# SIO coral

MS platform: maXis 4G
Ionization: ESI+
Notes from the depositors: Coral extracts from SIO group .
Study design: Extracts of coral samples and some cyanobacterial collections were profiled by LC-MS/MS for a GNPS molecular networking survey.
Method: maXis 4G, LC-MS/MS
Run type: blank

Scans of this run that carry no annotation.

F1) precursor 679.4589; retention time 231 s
strong (>30%): 679.461
weak (<5%): 293.220 659.486

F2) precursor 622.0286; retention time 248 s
strong (>30%): 622.029
medium (5-30%): 208.967 247.930 351.958 353.930 373.961 393.970 435.980 455.980 457.974 475.995 477.990 540.004 558.016

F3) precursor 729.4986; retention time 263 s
strong (>30%): 117.091 175.131 193.146 231.159 233.172 234.181 291.215 350.266 581.434 657.470 715.514 716.526
medium (5-30%): 367.270 425.309

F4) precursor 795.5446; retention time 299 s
strong (>30%): 795.547
weak (<5%): 792.580

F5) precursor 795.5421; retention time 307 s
strong (>30%): 795.541
medium (5-30%): 791.567 792.601
weak (<5%): 774.569

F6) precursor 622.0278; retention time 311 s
strong (>30%): 622.029
medium (5-30%): 125.088 178.886 312.006 334.949 351.957 383.246 415.971 475.997 477.988 526.217 540.008 558.018 602.243

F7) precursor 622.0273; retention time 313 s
strong (>30%): 622.029
medium (5-30%): 268.987 287.949 311.973 351.961 393.966 413.971 414.956 415.979 457.981 476.003 477.990 540.003 619.370

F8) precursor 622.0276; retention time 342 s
strong (>30%): 622.028
medium (5-30%): 248.917 252.937 288.927 351.962 373.935 393.973 415.971 477.988 498.987 540.005 541.007 558.015 593.591

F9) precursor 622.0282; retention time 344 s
strong (>30%): 622.027
medium (5-30%): 188.008 247.930 269.936 289.944 319.957 331.951 371.965 393.974 475.990 477.988 540.002 558.009 588.014

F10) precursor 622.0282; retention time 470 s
strong (>30%): 622.027
medium (5-30%): 125.994 129.054 191.073 248.920 291.951 329.951 373.885 393.043 393.969 413.968 475.997 477.990 540.010

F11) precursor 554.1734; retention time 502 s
strong (>30%): 223.064 371.100 372.100
medium (5-30%): 224.061 225.043 226.046 266.993 282.051 285.007 297.078 298.082 299.059 355.069 373.099

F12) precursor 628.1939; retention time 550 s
strong (>30%): 223.064 225.043 299.061 355.068 371.101 372.100
medium (5-30%): 224.063 281.049 285.009 356.069 359.029 373.096 445.120 446.121

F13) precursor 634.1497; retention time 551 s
strong (>30%): 373.099 374.099 634.151
medium (5-30%): 167.053 169.047 225.064 226.041 226.063 300.060 361.022 371.096 372.101 449.127 632.416

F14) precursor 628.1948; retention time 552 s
strong (>30%): 223.062 225.042 285.010 299.061 355.069 371.100 372.102 373.099
medium (5-30%): 167.055 266.998 300.063 301.058 359.025 445.119

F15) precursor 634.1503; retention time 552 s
strong (>30%): 372.099 634.150
medium (5-30%): 224.059 225.044 226.038 270.971 286.014 298.098 299.070 357.074 358.067 373.094 374.098 632.408

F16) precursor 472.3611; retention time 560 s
strong (>30%): 153.055 171.064
medium (5-30%): 125.058 135.046 172.066 189.074 283.188
weak (<5%): 97.059 97.103 107.049 154.056 284.196

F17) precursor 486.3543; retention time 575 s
strong (>30%): 486.355
medium (5-30%): 167.124 374.227
weak (<5%): 202.133 375.233

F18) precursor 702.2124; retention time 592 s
strong (>30%): 223.063 225.043 285.008 299.061 355.068 359.026 371.101 445.120
medium (5-30%): 167.055 356.070 372.101 373.098 429.088 446.123

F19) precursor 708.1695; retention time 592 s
strong (>30%): 708.168
medium (5-30%): 223.060 299.066 300.065 357.068 360.034 361.027 371.101 372.100 373.099 374.096 447.123 448.119 449.112

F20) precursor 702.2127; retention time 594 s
strong (>30%): 167.054 223.063 225.043 285.008 299.061 355.070 359.030 371.100 372.101 445.118
medium (5-30%): 267.000 341.018 356.070 446.120

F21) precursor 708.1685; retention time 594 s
strong (>30%): 373.100 447.122 708.169
medium (5-30%): 223.066 281.052 301.059 356.073 357.072 358.062 360.025 361.018 374.100 375.100 448.112

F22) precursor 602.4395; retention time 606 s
strong (>30%): 161.060 179.069 207.065 225.077 602.438
medium (5-30%): 133.063 189.055 226.081 281.142 411.276 412.276 433.253 545.379 600.420

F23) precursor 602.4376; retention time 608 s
strong (>30%): 161.057 179.070 225.075 411.273 490.311 600.420 602.437
medium (5-30%): 151.075 197.080 226.077 281.139 337.204 376.174 488.300

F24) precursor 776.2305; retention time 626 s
strong (>30%): 223.063 285.010 299.061 355.068 356.071 359.028 371.103 445.117
medium (5-30%): 281.051 301.057 341.020 361.022 372.100 446.118

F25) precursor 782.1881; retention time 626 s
strong (>30%): 356.075 357.065 373.097 782.187
medium (5-30%): 227.040 285.007 299.066 301.055 341.021 361.028 371.101 372.102 448.119 505.110

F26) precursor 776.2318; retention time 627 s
strong (>30%): 223.063 285.009 299.061 355.069 356.069 359.027 371.101 372.101 445.119
medium (5-30%): 167.055 225.044 373.092 446.120 503.105

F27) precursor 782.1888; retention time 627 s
strong (>30%): 357.066 371.099 373.097 782.186
medium (5-30%): 223.061 225.051 299.064 300.060 301.061 360.029 361.028 372.102 374.098 445.121

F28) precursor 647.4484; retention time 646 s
strong (>30%): 213.075 535.321 647.449
medium (5-30%): 139.075 167.071 185.082 195.065 214.076 423.199 425.209 455.338 536.328 537.336 538.344

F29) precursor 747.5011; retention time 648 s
strong (>30%): 205.084 251.091 747.501
medium (5-30%): 187.076 206.089 223.095 233.077 252.094 575.356 632.406 687.479 688.505 744.539 745.542

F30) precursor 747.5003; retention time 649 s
strong (>30%): 251.090 747.499
medium (5-30%): 147.081 205.085 223.100 233.082 252.094 269.100 270.105 575.355 635.372 687.478 744.531 745.542
